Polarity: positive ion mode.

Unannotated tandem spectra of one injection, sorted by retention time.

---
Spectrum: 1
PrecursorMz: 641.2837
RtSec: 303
mzs: [641.284, 227.127, 227.060, 453.183, 245.069, 454.186, 209.046, 472.188, 638.838, 639.354, 471.182, 638.356, 165.091, 397.144, 637.878, 125.097, 415.161, 437.218, 383.192, 153.020, 215.129, 223.136]
intensities: [100, 49, 40, 25, 20, 11, 11, 9, 9, 9, 8, 8, 8, 8, 8, 7, 7, 7, 6, 6, 6, 5]

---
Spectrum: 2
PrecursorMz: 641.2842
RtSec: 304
mzs: [641.285, 453.179, 227.058, 227.129, 639.336, 245.068, 209.048, 638.336, 454.192, 283.087, 638.873, 215.126, 125.094, 620.335, 233.072, 545.331, 171.105, 397.151, 332.184, 638.457, 435.210, 471.206]
intensities: [100, 61, 40, 32, 29, 17, 17, 15, 15, 13, 13, 12, 10, 9, 9, 8, 8, 8, 8, 8, 7, 7]

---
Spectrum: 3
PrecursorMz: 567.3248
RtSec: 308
mzs: [565.326, 564.363, 81.069, 564.327, 365.193, 199.134, 159.113, 163.106, 215.133, 199.158, 335.232, 535.319, 451.258, 177.115, 300.093, 332.201, 553.321, 165.087, 187.143, 265.173, 391.089, 548.317]
intensities: [100, 54, 33, 32, 31, 30, 24, 21, 21, 20, 19, 18, 18, 17, 17, 15, 15, 14, 14, 14, 14, 14]

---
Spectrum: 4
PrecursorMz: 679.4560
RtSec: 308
mzs: [679.461, 676.363, 677.393, 677.423, 676.861, 215.123, 666.379, 676.895, 227.130, 321.206, 187.139, 345.198, 171.105, 397.223, 350.051, 365.235, 189.043, 640.426, 251.132, 643.366, 255.120, 663.889]
intensities: [100, 45, 43, 40, 26, 23, 15, 13, 10, 9, 9, 9, 9, 9, 8, 8, 8, 7, 7, 7, 7, 7]

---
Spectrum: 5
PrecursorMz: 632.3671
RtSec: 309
mzs: [215.127, 630.351, 611.348, 629.337, 335.225, 369.235, 387.251, 227.128, 612.365, 629.379, 125.095, 629.870, 207.096, 615.866, 335.182, 475.224, 199.129, 87.048, 149.136, 225.121, 442.255, 485.280]
intensities: [100, 69, 52, 40, 36, 36, 33, 31, 30, 30, 29, 29, 28, 28, 27, 27, 26, 25, 24, 24, 24, 24]

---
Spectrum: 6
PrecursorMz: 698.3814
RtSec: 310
mzs: [698.389, 695.885, 133.085, 695.363, 215.124, 695.398, 696.386, 696.501, 89.060, 199.133, 695.438, 137.094, 171.105, 335.220, 387.254, 216.136, 679.408, 680.364, 285.100, 682.359, 201.149, 696.446]
intensities: [100, 49, 47, 47, 43, 39, 34, 27, 27, 25, 25, 19, 19, 18, 16, 16, 16, 15, 15, 15, 14, 14]

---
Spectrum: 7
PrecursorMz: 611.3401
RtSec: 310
mzs: [611.340, 609.335, 608.346, 428.360, 233.063, 415.250, 215.130, 227.130, 97.101, 409.218, 427.351, 89.061, 590.372, 609.419, 549.337, 609.462, 335.184, 399.237, 593.862, 125.098, 340.227, 377.221]
intensities: [100, 37, 26, 18, 14, 10, 10, 10, 9, 9, 9, 9, 9, 9, 8, 8, 8, 8, 8, 8, 8, 8]

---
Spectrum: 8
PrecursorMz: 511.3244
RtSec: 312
mzs: [511.326, 509.310, 107.086, 89.059, 496.331, 223.169, 504.314, 157.099, 509.266, 171.135, 341.228, 199.132, 245.141, 461.310, 85.103, 143.110, 437.763, 508.293, 135.113, 171.119, 249.186, 323.235]
intensities: [100, 27, 13, 11, 10, 10, 9, 8, 8, 7, 7, 7, 7, 6, 6, 6, 6, 6, 6, 6, 6, 6]

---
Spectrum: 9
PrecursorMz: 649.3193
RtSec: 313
mzs: [649.319, 647.379, 646.421, 215.128, 89.057, 646.388, 629.400, 323.260, 325.240, 133.089, 199.133, 189.117, 363.213, 249.110, 265.187, 646.881, 147.115, 247.134, 216.130, 335.214, 221.151, 633.417]
intensities: [100, 44, 18, 16, 13, 13, 8, 7, 7, 7, 7, 7, 7, 7, 7, 6, 6, 6, 6, 6, 6, 5]

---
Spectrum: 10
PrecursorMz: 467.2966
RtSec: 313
mzs: [467.297, 465.276, 165.052, 199.137, 195.099, 81.071, 328.172, 452.313, 290.164, 387.268, 231.129, 465.419, 180.086, 211.134, 431.293, 89.067, 93.060, 299.073, 390.204, 465.175, 341.193, 300.168]
intensities: [100, 10, 9, 9, 8, 8, 8, 8, 6, 6, 6, 6, 6, 6, 6, 6, 6, 6, 6, 6, 6, 5]

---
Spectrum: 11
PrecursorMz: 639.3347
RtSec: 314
mzs: [639.335, 637.344, 637.311, 636.387, 637.410, 451.229, 621.373, 323.256, 620.374, 227.130, 459.260, 321.233, 636.858, 623.343, 171.104, 215.123, 277.215, 400.238, 389.231, 462.234, 191.100, 429.247]
intensities: [100, 18, 16, 13, 12, 11, 9, 8, 8, 8, 8, 7, 7, 7, 7, 7, 7, 7, 6, 6, 6, 6]

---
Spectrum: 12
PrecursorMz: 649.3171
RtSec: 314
mzs: [649.317, 647.374, 647.422, 323.241, 646.344, 646.403, 646.890, 89.061, 177.116, 629.422, 349.177, 423.233, 229.140, 321.238, 645.415, 213.083, 199.136, 249.109, 423.202, 199.109, 201.115, 197.112]
intensities: [100, 34, 23, 21, 19, 18, 16, 14, 13, 13, 12, 12, 11, 11, 11, 11, 10, 10, 10, 9, 9, 9]

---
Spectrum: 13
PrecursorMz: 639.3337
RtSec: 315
mzs: [639.340, 637.366, 636.387, 215.124, 133.100, 637.324, 139.068, 636.878, 321.242, 259.142, 171.099, 619.378, 165.132, 591.812, 527.610, 621.870, 636.449, 459.354, 125.099, 291.191, 528.784, 599.340]
intensities: [100, 24, 21, 10, 8, 8, 8, 7, 7, 7, 7, 7, 7, 6, 6, 6, 6, 6, 5, 5, 5, 5]

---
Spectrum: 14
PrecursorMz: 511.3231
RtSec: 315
mzs: [511.321, 509.302, 143.104, 287.181, 139.115, 492.294, 133.085, 324.256, 221.151, 257.149, 199.131, 493.289, 127.110, 247.140, 243.210, 485.294, 171.099, 333.204, 378.267, 115.076, 215.127, 239.139]
intensities: [100, 23, 8, 8, 7, 7, 6, 6, 6, 5, 5, 5, 5, 5, 5, 5, 5, 5, 5, 5, 5, 5]

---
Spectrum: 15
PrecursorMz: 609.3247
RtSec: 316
mzs: [609.326, 607.347, 606.351, 606.390, 606.325, 606.851, 426.345, 588.381, 133.088, 423.213, 233.148, 175.115, 171.136, 249.108, 460.232, 605.403, 480.778, 607.824, 407.288, 204.141, 323.185, 529.399]
intensities: [100, 57, 30, 27, 21, 21, 19, 13, 12, 11, 11, 10, 10, 10, 9, 8, 8, 8, 7, 7, 7, 7]

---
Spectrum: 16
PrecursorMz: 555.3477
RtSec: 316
mzs: [555.348, 553.329, 221.139, 133.090, 544.316, 205.118, 537.341, 546.264, 301.173, 411.225, 416.202, 521.293, 199.133, 114.101, 263.209, 471.931, 552.315, 227.131, 271.135, 535.338, 219.121, 261.143]
intensities: [100, 13, 8, 7, 5, 5, 4, 4, 4, 4, 4, 4, 4, 4, 4, 4, 4, 4, 4, 4, 4, 4]

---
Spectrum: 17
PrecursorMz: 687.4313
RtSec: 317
mzs: [687.429, 685.402, 684.394, 685.880, 375.211, 228.132, 684.919, 439.724, 683.874, 189.041, 215.121, 225.152, 488.274, 183.106, 685.477, 249.156, 670.389, 159.116, 351.222, 419.238, 583.281, 187.129]
intensities: [100, 34, 28, 18, 15, 14, 14, 11, 10, 10, 10, 10, 10, 10, 9, 9, 9, 8, 8, 8, 8, 8]

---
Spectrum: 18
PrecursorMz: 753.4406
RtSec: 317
mzs: [753.439, 750.434, 749.914, 751.425, 750.474, 749.415, 187.137, 125.097, 215.127, 751.373, 184.075, 183.140, 751.478, 495.276, 175.120, 385.204, 664.385, 700.413, 177.108, 732.382, 193.121, 209.117]
intensities: [100, 44, 41, 39, 24, 22, 21, 20, 20, 19, 17, 16, 15, 15, 14, 14, 14, 14, 13, 13, 13, 13]

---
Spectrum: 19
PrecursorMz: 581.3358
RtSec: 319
mzs: [579.342, 578.369, 89.057, 578.331, 167.070, 177.127, 133.086, 215.127, 421.225, 447.274, 337.209, 295.221, 187.132, 525.310, 561.211, 113.098, 97.104, 574.327, 229.135, 363.220, 427.172, 111.113]
intensities: [100, 39, 34, 32, 28, 28, 27, 26, 23, 21, 18, 17, 17, 16, 16, 16, 16, 16, 15, 15, 15, 15]

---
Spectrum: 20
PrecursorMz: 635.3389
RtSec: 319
mzs: [635.343, 633.360, 632.361, 633.427, 249.111, 475.231, 447.236, 410.221, 215.131, 345.231, 617.375, 321.242, 429.247, 177.107, 277.091, 632.842, 431.224, 615.875, 227.133, 531.362, 215.097, 366.232]
intensities: [100, 30, 23, 16, 14, 12, 12, 10, 9, 6, 6, 6, 5, 5, 5, 5, 5, 5, 5, 5, 5, 4]

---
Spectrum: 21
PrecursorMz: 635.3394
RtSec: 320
mzs: [635.343, 633.358, 631.876, 633.411, 632.846, 447.235, 632.359, 133.089, 249.106, 89.061, 139.073, 165.092, 199.133, 233.069, 249.148, 101.060, 632.404, 326.278, 83.084, 209.113, 461.260, 211.142]
intensities: [100, 25, 13, 13, 11, 11, 9, 9, 9, 8, 8, 7, 6, 6, 6, 5, 5, 5, 5, 4, 4, 4]

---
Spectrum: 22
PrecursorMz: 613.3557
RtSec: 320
mzs: [611.349, 610.343, 611.851, 425.259, 369.224, 125.094, 283.157, 209.129, 189.110, 245.141, 595.349, 189.045, 199.136, 597.368, 610.859, 387.228, 89.057, 151.111, 291.189, 323.258, 602.375, 163.115]
intensities: [100, 65, 46, 26, 26, 25, 25, 25, 23, 23, 20, 20, 20, 20, 19, 18, 17, 16, 16, 16, 16, 16]

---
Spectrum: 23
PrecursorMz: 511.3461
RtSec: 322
mzs: [511.339, 509.308, 221.153, 123.116, 177.094, 367.181, 185.129, 277.237, 283.141, 320.162, 173.086, 235.132, 457.363, 476.090, 145.100, 183.100, 129.060, 129.095, 133.085, 347.147, 493.278, 167.140]
intensities: [100, 55, 9, 8, 8, 7, 7, 7, 7, 7, 6, 6, 6, 6, 6, 6, 6, 6, 6, 6, 6, 6]

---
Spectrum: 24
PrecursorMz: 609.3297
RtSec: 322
mzs: [609.327, 171.138, 607.329, 293.210, 427.357, 606.409, 227.129, 211.095, 606.328, 251.123, 581.339, 147.079, 89.060, 438.235, 215.124, 606.843, 591.854, 133.084, 435.231, 193.086, 606.998, 229.076]
intensities: [100, 18, 17, 15, 12, 12, 10, 10, 9, 9, 9, 8, 8, 8, 7, 7, 7, 7, 7, 7, 7, 6]

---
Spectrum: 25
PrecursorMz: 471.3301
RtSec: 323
mzs: [471.329, 428.178, 469.312, 453.331, 137.133, 387.156, 468.302, 405.161, 351.123, 247.173, 433.314, 369.140, 259.164, 101.056, 308.159, 410.166, 468.253, 468.772, 275.174, 326.678, 333.253, 437.316]
intensities: [100, 16, 13, 9, 9, 8, 8, 7, 6, 6, 5, 5, 4, 4, 4, 4, 4, 4, 4, 3, 3, 3]

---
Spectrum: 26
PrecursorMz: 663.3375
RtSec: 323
mzs: [663.337, 661.393, 475.240, 437.215, 249.107, 476.237, 660.383, 660.883, 133.084, 215.127, 163.112, 207.054, 137.098, 659.863, 199.131, 135.111, 95.084, 196.122, 275.208, 153.093, 659.395, 227.127]
intensities: [100, 18, 10, 9, 7, 6, 6, 5, 5, 4, 4, 4, 3, 3, 3, 3, 3, 3, 3, 3, 3, 3]

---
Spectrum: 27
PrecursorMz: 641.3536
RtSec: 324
mzs: [227.127, 453.246, 623.345, 397.222, 639.370, 415.239, 641.361, 209.118, 454.249, 125.095, 624.347, 638.369, 398.218, 171.102, 399.233, 135.118, 181.121, 259.179, 527.300, 123.118, 228.124, 307.170]
intensities: [100, 77, 55, 49, 35, 33, 32, 28, 25, 24, 23, 19, 17, 16, 15, 14, 14, 12, 12, 12, 11, 11]

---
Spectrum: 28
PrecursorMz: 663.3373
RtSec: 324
mzs: [663.337, 661.384, 475.227, 660.401, 660.384, 227.135, 660.863, 249.107, 199.132, 442.252, 437.214, 211.091, 337.274, 215.122, 133.085, 277.218, 125.095, 221.155, 545.268, 177.112, 193.090, 606.327]
intensities: [100, 22, 10, 8, 8, 6, 6, 6, 5, 4, 4, 4, 4, 3, 3, 3, 3, 3, 3, 3, 2, 2]

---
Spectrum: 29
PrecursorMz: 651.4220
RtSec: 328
mzs: [651.418, 649.351, 648.424, 337.229, 648.344, 199.132, 337.177, 239.158, 649.424, 133.085, 491.306, 185.130, 271.152, 287.143, 219.135, 464.234, 533.815, 303.185, 365.236, 215.123, 219.166, 191.098]
intensities: [100, 51, 33, 27, 21, 20, 19, 17, 17, 16, 16, 15, 15, 15, 15, 15, 15, 14, 14, 14, 14, 13]

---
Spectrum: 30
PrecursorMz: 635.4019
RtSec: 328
mzs: [635.410, 633.284, 633.368, 89.059, 133.084, 437.211, 633.866, 333.205, 619.358, 631.878, 632.355, 632.839, 632.319, 448.241, 632.417, 323.258, 259.150, 419.224, 179.072, 211.097, 227.124, 215.126]
intensities: [100, 94, 72, 34, 31, 23, 22, 21, 21, 21, 21, 21, 21, 18, 18, 18, 17, 17, 16, 16, 16, 16]

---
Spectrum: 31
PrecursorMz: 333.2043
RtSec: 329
mzs: [333.202, 315.197, 270.198, 277.073, 254.152, 316.201, 158.124, 200.066, 157.134, 181.156, 212.058, 221.081, 331.679, 162.066, 180.122, 313.262, 245.058, 331.199, 237.117, 117.072, 95.041, 97.102]
intensities: [100, 15, 14, 13, 9, 9, 9, 9, 8, 8, 8, 8, 8, 8, 8, 7, 7, 7, 7, 6, 6, 6]

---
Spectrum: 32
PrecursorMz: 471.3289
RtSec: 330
mzs: [471.327, 469.311, 468.311, 247.206, 95.087, 369.139, 455.318, 388.158, 326.090, 390.684, 297.173, 301.168, 135.084, 249.056, 312.252, 414.315, 149.094, 304.241, 364.258, 469.262, 245.152, 343.212]
intensities: [100, 24, 11, 10, 8, 7, 6, 6, 5, 5, 4, 4, 4, 4, 4, 4, 4, 4, 4, 4, 4, 4]

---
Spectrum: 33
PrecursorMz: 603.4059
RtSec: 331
mzs: [603.407, 601.387, 600.374, 425.345, 215.130, 415.237, 585.325, 601.459, 397.224, 601.824, 197.119, 199.133, 583.358, 219.097, 487.305, 599.856, 600.446, 227.124, 461.190, 295.220, 457.256, 457.348]
intensities: [100, 18, 7, 5, 4, 3, 3, 3, 2, 2, 2, 2, 2, 2, 2, 2, 2, 2, 2, 2, 2, 2]

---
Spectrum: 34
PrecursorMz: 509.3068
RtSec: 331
mzs: [509.310, 111.081, 491.304, 491.361, 507.345, 507.290, 119.085, 175.153, 121.081, 143.109, 191.147, 401.170, 189.090, 201.166, 349.248, 187.150, 468.179, 506.340, 185.137, 247.177, 123.117, 455.312]
intensities: [100, 12, 10, 9, 9, 8, 8, 8, 8, 7, 7, 7, 7, 7, 7, 6, 6, 6, 6, 6, 6, 6]

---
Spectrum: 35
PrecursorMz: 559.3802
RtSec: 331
mzs: [559.380, 557.362, 215.127, 556.346, 227.127, 175.067, 319.227, 472.761, 123.084, 539.317, 233.067, 419.231, 157.092, 349.196, 143.108, 321.197, 542.232, 543.662, 141.090, 556.804, 123.053, 151.110]
intensities: [100, 26, 8, 6, 6, 5, 5, 5, 5, 5, 4, 4, 4, 4, 4, 4, 4, 4, 4, 4, 3, 3]

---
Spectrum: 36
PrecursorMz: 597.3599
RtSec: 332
mzs: [597.362, 595.321, 559.285, 595.363, 594.342, 594.315, 595.834, 337.285, 559.369, 149.095, 376.238, 594.495, 595.416, 133.087, 325.272, 579.367, 563.428, 594.423, 249.145, 183.095, 293.209, 577.379]
intensities: [100, 42, 24, 21, 18, 18, 16, 11, 11, 11, 10, 10, 9, 9, 9, 9, 9, 9, 8, 8, 8, 8]

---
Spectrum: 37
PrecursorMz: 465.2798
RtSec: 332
mzs: [465.282, 385.297, 89.056, 463.271, 462.335, 412.323, 265.225, 341.277, 463.219, 135.107, 313.155, 426.296, 221.155, 320.231, 395.052, 461.210, 462.765, 449.282, 462.163, 463.306, 265.171, 277.214]
intensities: [100, 9, 8, 7, 6, 5, 5, 5, 5, 5, 5, 5, 5, 5, 5, 5, 5, 5, 5, 5, 4, 4]

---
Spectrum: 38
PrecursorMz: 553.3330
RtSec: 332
mzs: [553.336, 551.342, 551.807, 325.275, 395.239, 89.061, 535.328, 209.156, 313.283, 535.365, 551.671, 127.113, 537.349, 149.095, 187.140, 361.230, 386.165, 515.379, 548.416, 460.303, 550.383, 491.164]
intensities: [100, 36, 15, 15, 12, 12, 11, 11, 11, 10, 10, 9, 9, 8, 8, 8, 8, 8, 8, 7, 7, 7]

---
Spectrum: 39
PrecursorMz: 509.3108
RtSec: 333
mzs: [509.307, 507.315, 125.093, 507.278, 345.281, 473.360, 506.312, 471.326, 269.015, 507.801, 500.300, 225.033, 354.218, 420.263, 494.315, 373.214, 317.095, 185.135, 281.244, 163.144, 203.118, 290.229]
intensities: [100, 12, 10, 8, 8, 7, 7, 7, 6, 5, 5, 5, 5, 5, 5, 4, 4, 4, 4, 4, 4, 4]

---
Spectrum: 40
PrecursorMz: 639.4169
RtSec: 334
mzs: [637.349, 89.058, 621.417, 636.382, 636.434, 331.183, 639.422, 171.109, 447.268, 636.828, 133.086, 175.134, 177.112, 303.178, 636.873, 323.258, 453.255, 619.339, 83.084, 469.255, 87.042, 331.214]
intensities: [100, 63, 45, 42, 41, 40, 37, 32, 27, 27, 26, 25, 25, 24, 24, 22, 22, 22, 21, 21, 21, 21]

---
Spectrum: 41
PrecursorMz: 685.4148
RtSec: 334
mzs: [685.414, 682.431, 683.400, 682.369, 682.888, 277.162, 641.385, 683.884, 137.128, 623.259, 177.114, 453.319, 665.387, 681.422, 481.279, 525.262, 675.878, 235.171, 215.127, 319.187, 646.323, 101.060]
intensities: [100, 47, 27, 24, 18, 16, 16, 16, 14, 14, 13, 13, 13, 13, 13, 13, 13, 12, 11, 11, 11, 11]

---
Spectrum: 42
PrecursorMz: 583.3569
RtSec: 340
mzs: [583.353, 581.356, 580.350, 307.263, 233.070, 365.168, 134.087, 581.292, 537.279, 263.239, 497.200, 239.142, 580.838, 558.026, 273.184, 323.263, 520.269, 109.097, 192.148, 259.095, 260.134, 260.168]
intensities: [100, 30, 27, 19, 13, 12, 11, 11, 10, 9, 9, 9, 9, 9, 8, 8, 8, 7, 7, 7, 7, 7]

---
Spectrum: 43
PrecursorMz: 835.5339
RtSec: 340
mzs: [835.540, 833.499, 832.513, 831.512, 833.964, 307.269, 387.208, 144.107, 183.138, 303.186, 618.839, 259.148, 571.289, 215.128, 376.223, 600.825, 677.842, 819.485, 826.505, 528.267, 720.409, 832.000]
intensities: [100, 39, 23, 18, 14, 11, 9, 8, 8, 8, 8, 8, 8, 7, 7, 7, 7, 7, 7, 6, 6, 6]

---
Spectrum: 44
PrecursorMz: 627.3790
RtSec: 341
mzs: [624.029, 627.380, 625.870, 307.266, 625.386, 624.381, 624.345, 624.869, 542.002, 624.446, 308.266, 623.031, 625.046, 177.112, 215.128, 379.220, 213.111, 89.062, 351.963, 437.324, 556.721, 125.076]
intensities: [100, 69, 25, 23, 17, 16, 14, 12, 11, 11, 9, 9, 9, 8, 8, 7, 7, 7, 7, 7, 6, 6]

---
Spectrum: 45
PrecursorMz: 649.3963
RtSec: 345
mzs: [649.393, 338.266, 647.381, 647.337, 647.430, 629.400, 307.260, 646.384, 646.899, 335.218, 629.897, 155.108, 165.090, 319.188, 181.055, 647.887, 133.087, 149.133, 308.264, 263.099, 341.211, 89.059]
intensities: [100, 66, 46, 37, 36, 29, 28, 20, 18, 16, 13, 13, 12, 12, 11, 10, 10, 9, 9, 9, 9, 8]

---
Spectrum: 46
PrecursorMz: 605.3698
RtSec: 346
mzs: [605.375, 603.390, 602.394, 603.348, 338.264, 307.262, 602.856, 215.127, 133.085, 293.208, 423.226, 547.310, 245.224, 601.368, 243.158, 189.120, 540.853, 585.377, 137.131, 175.093, 239.164, 281.095]
intensities: [100, 35, 31, 30, 25, 22, 17, 14, 12, 9, 9, 9, 8, 8, 8, 7, 7, 7, 7, 7, 7, 7]

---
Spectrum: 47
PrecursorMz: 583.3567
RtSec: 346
mzs: [583.357, 581.352, 580.346, 307.257, 267.153, 580.856, 133.083, 89.059, 95.082, 552.332, 579.290, 277.217, 263.229, 426.230, 351.132, 581.850, 308.285, 137.133, 297.206, 353.216, 281.123, 221.144]
intensities: [100, 40, 20, 19, 16, 16, 12, 9, 8, 8, 7, 7, 6, 6, 6, 6, 6, 5, 5, 5, 5, 5]

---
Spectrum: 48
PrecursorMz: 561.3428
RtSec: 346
mzs: [561.345, 307.261, 559.331, 558.370, 559.372, 559.828, 89.060, 245.138, 321.237, 245.225, 363.211, 327.198, 345.197, 558.419, 559.285, 155.103, 227.124, 161.129, 299.135, 308.270, 133.085, 278.211]
intensities: [100, 21, 20, 20, 18, 9, 6, 6, 6, 6, 5, 5, 5, 5, 5, 5, 5, 5, 5, 4, 4, 4]

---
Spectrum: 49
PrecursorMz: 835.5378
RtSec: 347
mzs: [835.536, 737.506, 833.441, 833.504, 831.525, 832.519, 184.076, 323.260, 307.255, 615.326, 215.125, 308.274, 833.002, 737.442, 738.510, 199.130, 171.138, 109.063, 277.219, 209.054, 177.111, 825.959]
intensities: [100, 36, 13, 11, 8, 8, 6, 6, 6, 6, 5, 5, 5, 4, 4, 4, 4, 4, 4, 4, 4, 4]

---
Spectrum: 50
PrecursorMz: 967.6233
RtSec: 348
mzs: [967.621, 965.637, 964.582, 965.590, 963.666, 966.065, 307.269, 964.659, 963.575, 308.268, 215.125, 869.578, 89.061, 254.249, 189.108, 965.514, 964.526, 101.059, 239.159, 744.450, 964.230, 259.198]
intensities: [100, 7, 6, 5, 5, 4, 4, 4, 4, 4, 3, 3, 3, 3, 3, 3, 3, 2, 2, 2, 2, 2]

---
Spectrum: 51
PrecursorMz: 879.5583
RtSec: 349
mzs: [879.565, 877.552, 781.525, 877.487, 878.014, 875.525, 875.472, 876.535, 307.262, 876.005, 876.217, 311.089, 714.382, 782.533, 125.092, 515.286, 265.175, 516.240, 235.131, 240.152, 351.299, 535.289]
intensities: [100, 13, 11, 6, 5, 5, 4, 4, 3, 3, 3, 3, 3, 3, 3, 3, 3, 3, 3, 3, 3, 3]

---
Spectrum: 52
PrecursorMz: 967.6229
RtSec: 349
mzs: [967.621, 965.594, 964.596, 307.268, 963.594, 869.582, 963.506, 215.123, 964.500, 966.047, 965.418, 965.048, 956.528, 159.121, 133.087, 963.683, 717.552, 672.374, 964.051, 193.118, 904.645, 928.637]
intensities: [100, 20, 7, 6, 6, 6, 6, 5, 5, 5, 4, 4, 4, 4, 3, 3, 3, 3, 3, 3, 3, 3]

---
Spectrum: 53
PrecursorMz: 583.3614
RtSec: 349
mzs: [583.365, 580.347, 581.349, 307.263, 87.040, 581.841, 133.087, 81.070, 411.716, 534.359, 246.115, 89.060, 323.260, 263.237, 213.133, 580.853, 563.888, 133.067, 369.229, 455.227, 269.156, 239.142]
intensities: [100, 46, 28, 27, 17, 17, 16, 14, 14, 13, 13, 13, 12, 11, 11, 11, 10, 10, 10, 10, 9, 9]

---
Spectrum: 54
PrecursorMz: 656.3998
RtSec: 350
mzs: [656.396, 653.362, 653.395, 561.412, 215.127, 343.174, 653.887, 141.092, 133.089, 497.352, 654.407, 371.213, 221.136, 253.162, 451.323, 273.169, 135.082, 577.354, 85.102, 437.274, 135.116, 161.131]
intensities: [100, 24, 22, 21, 14, 11, 10, 9, 8, 8, 7, 7, 7, 7, 7, 7, 6, 6, 6, 6, 6, 6]

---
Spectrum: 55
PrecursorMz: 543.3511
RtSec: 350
mzs: [541.371, 543.347, 307.265, 308.260, 393.256, 540.338, 99.079, 541.279, 123.078, 127.109, 267.156, 429.273, 357.201, 213.115, 187.134, 461.259, 534.301, 133.085, 337.097, 155.149, 540.290, 177.164]
intensities: [100, 98, 25, 22, 15, 14, 14, 14, 13, 12, 12, 12, 12, 11, 11, 11, 10, 9, 9, 9, 9, 9]

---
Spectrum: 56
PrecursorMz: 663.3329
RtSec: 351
mzs: [663.336, 661.376, 660.444, 660.402, 133.085, 215.127, 661.426, 544.392, 660.880, 659.424, 659.887, 651.139, 543.376, 173.106, 643.471, 165.089, 660.832, 167.073, 584.264, 245.074, 165.115, 260.169]
intensities: [100, 34, 31, 21, 19, 16, 13, 11, 11, 9, 9, 8, 7, 7, 7, 7, 7, 7, 7, 6, 6, 6]

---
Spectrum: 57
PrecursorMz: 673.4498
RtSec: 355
mzs: [673.448, 670.404, 671.410, 670.896, 671.899, 671.342, 133.088, 215.127, 669.415, 349.195, 307.257, 670.328, 219.109, 323.269, 627.374, 308.262, 654.381, 325.271, 217.088, 89.057, 339.206, 99.079]
intensities: [100, 20, 17, 6, 6, 5, 5, 5, 4, 4, 4, 3, 3, 3, 3, 3, 2, 2, 2, 2, 2, 2]

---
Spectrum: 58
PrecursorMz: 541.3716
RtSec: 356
mzs: [541.371, 538.347, 539.350, 307.262, 323.258, 133.084, 227.166, 538.826, 538.266, 169.162, 149.130, 215.124, 227.117, 383.210, 539.827, 331.194, 165.062, 209.150, 291.188, 371.272, 397.184, 149.086]
intensities: [100, 6, 5, 4, 2, 2, 2, 1, 1, 1, 1, 1, 1, 1, 1, 1, 1, 1, 1, 1, 1, 1]

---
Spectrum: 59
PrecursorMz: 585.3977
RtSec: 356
mzs: [585.397, 582.360, 583.376, 582.847, 558.017, 317.210, 307.265, 177.111, 323.261, 133.083, 199.131, 121.066, 261.219, 495.941, 227.135, 293.212, 393.967, 578.280, 197.214, 441.198, 215.134, 262.234]
intensities: [100, 16, 10, 5, 4, 4, 3, 3, 2, 2, 2, 2, 1, 1, 1, 1, 1, 1, 1, 1, 1, 1]

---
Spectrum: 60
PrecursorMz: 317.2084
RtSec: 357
mzs: [317.212, 295.152, 299.204, 139.117, 143.995, 158.063, 238.140, 93.067, 148.077, 298.139, 135.081, 229.199, 111.114, 211.095, 284.165, 111.081, 149.056, 135.006, 168.140, 291.162, 270.201, 146.993]
intensities: [100, 11, 7, 5, 5, 5, 5, 4, 4, 4, 4, 4, 4, 4, 4, 4, 4, 4, 4, 3, 3, 3]

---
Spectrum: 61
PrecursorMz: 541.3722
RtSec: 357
mzs: [541.371, 538.342, 539.349, 538.820, 539.309, 133.086, 307.261, 525.341, 521.323, 490.315, 498.355, 125.097, 524.308, 119.048, 227.126, 362.132, 507.368, 89.066, 157.100, 397.167, 422.227, 163.074]
intensities: [100, 13, 12, 9, 5, 4, 4, 3, 3, 3, 3, 2, 2, 2, 2, 2, 2, 2, 2, 2, 2, 2]

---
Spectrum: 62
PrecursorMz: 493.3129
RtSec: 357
mzs: [493.314, 491.287, 307.264, 184.078, 491.341, 145.015, 177.114, 457.367, 143.085, 297.153, 149.137, 491.789, 135.075, 455.320, 95.096, 153.092, 165.902, 235.162, 297.250, 385.311, 263.224, 279.236]
intensities: [100, 18, 12, 9, 8, 7, 7, 7, 6, 6, 5, 5, 5, 5, 4, 4, 4, 4, 4, 4, 4, 4]

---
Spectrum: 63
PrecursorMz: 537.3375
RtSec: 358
mzs: [537.341, 323.257, 307.255, 109.101, 535.339, 133.086, 215.127, 297.255, 177.110, 153.126, 251.074, 489.334, 535.822, 324.268, 191.102, 275.195, 399.221, 123.080, 490.316, 519.350, 155.103, 155.141]
intensities: [100, 13, 11, 10, 10, 9, 9, 9, 8, 8, 8, 8, 8, 8, 7, 7, 7, 7, 7, 7, 7, 7]
